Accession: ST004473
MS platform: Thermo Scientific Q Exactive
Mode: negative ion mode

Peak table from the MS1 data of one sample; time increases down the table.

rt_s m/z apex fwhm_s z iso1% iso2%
599 130.061 5.1e4 35 - - -
599 305.045 5.1e4 5 - - -
599 185.046 4.8e4 13 - - -
599 299.114 4.7e4 6 - - -
599 237.092 4.5e4 5 - - -
599 315.109 4.4e4 6 - - -
599 240.063 3.8e4 5 - - -
599 217.108 7.0e5 6 1 10 -
599 187.025 6.3e5 5 1 7 -
599 231.087 5.7e5 6 1 11 -
599 306.040 4.9e5 6 1 10 -
599 203.056 4.9e5 6 1 8 -
599 171.066 4.6e5 6 1 9 -
599 217.072 3.6e5 7 1 10 -
599 229.108 3.1e5 5 1 11 -
599 189.077 2.9e5 8 - - -
599 243.051 1.9e5 6 - - -
599 243.087 1.8e5 6 1 13 -
599 199.098 1.6e5 7 - - -
599 257.067 1.6e5 6 1 12 -
599 203.093 1.5e5 6 - - -
599 245.067 1.4e5 6 - - -
599 231.051 1.4e5 7 - - -
599 105.019 1.3e5 7 - - -
599 227.056 1.3e5 6 - - -
599 87.020 1.3e5 49 - - -
599 199.061 1.2e5 7 - - -
599 271.082 1.2e5 7 - - -
599 125.024 1.2e5 6 - - -
599 213.077 1.0e5 6 - - -
599 181.014 9.0e4 8 - - -
599 155.071 8.4e4 7 - - -
599 196.025 8.3e4 6 - - -
599 139.999 8.1e4 5 - - -
599 157.014 7.5e4 6 - - -
599 273.135 7.1e4 8 - - -
599 292.061 5.4e4 5 - - -
599 227.067 5.3e4 6 - - -
599 287.077 5.1e4 7 - - -
599 166.051 4.9e4 8 - - -
599 81.034 4.9e4 5 - - -
599 158.009 4.7e4 6 - - -
599 166.999 4.5e4 3 - - -
599 315.145 4.1e4 8 - - -
599 249.019 3.9e4 5 - - -
599 313.130 3.9e4 6 - - -
599 172.025 3.8e4 5 - - -
600 127.076 4.8e5 6 1 8 -
600 157.051 3.3e5 9 1 9 -
600 303.109 1.2e5 6 - - -
600 219.051 9.2e4 6 - - -
600 271.119 7.8e4 7 - - -
600 307.024 7.3e4 6 - - -
600 155.035 5.7e4 6 - - -
600 80.012 5.6e4 72 - - -
600 180.030 5.6e4 8 - - -
600 154.015 4.8e4 6 - - -
600 159.030 4.8e4 5 - - -
600 241.108 4.7e4 8 - - -
600 183.066 4.4e4 9 - - -
600 167.035 4.3e4 8 - - -
600 139.040 4.1e4 7 - - -
600 201.077 4.8e5 6 1 10 -
600 211.025 2.9e5 5 - - -
600 187.061 2.1e5 20 - - -
600 103.040 2.0e5 158 - - -
600 185.082 1.7e5 8 - - -
600 143.035 1.2e5 7 - - -
600 257.103 1.1e5 6 - - -
600 309.040 9.9e4 5 - - -
600 233.067 7.2e4 7 - - -
600 227.093 5.9e4 7 - - -
600 168.030 5.5e4 7 - - -
600 259.046 4.2e4 6 - - -
600 116.929 4.3e5 10 - - -
600 144.975 2.1e5 338 - - -
600 217.035 1.9e5 9 - - -
600 174.085 1.6e5 6 - - -
600 111.082 8.6e4 5 - - -
600 113.061 8.2e4 13 - - -
600 285.134 5.1e4 6 - - -
600 117.929 5.0e4 9 - - -
601 100.986 3.2e5 190 - - -
601 194.906 1.1e5 8 - - -
601 120.987 4.8e4 14 - - -
601 219.087 4.5e4 8 - - -
601 130.060 4.4e4 2 - - -
601 112.999 4.1e4 11 - - -
601 125.900 4.0e4 10 - - -
601 273.098 3.3e5 7 1 13 -
601 212.020 7.3e4 7 - - -
601 100.010 5.7e4 329 - - -
601 212.068 3.8e4 6 - - -
602 171.030 6.1e4 8 - - -
602 141.072 1.4e5 3 - - -
602 119.077 8.0e4 4 - - -
602 97.066 6.2e4 12 - - -
602 95.011 4.5e4 3 - - -
604 130.061 4.2e4 2 - - -
604 205.072 4.0e4 18 - - -
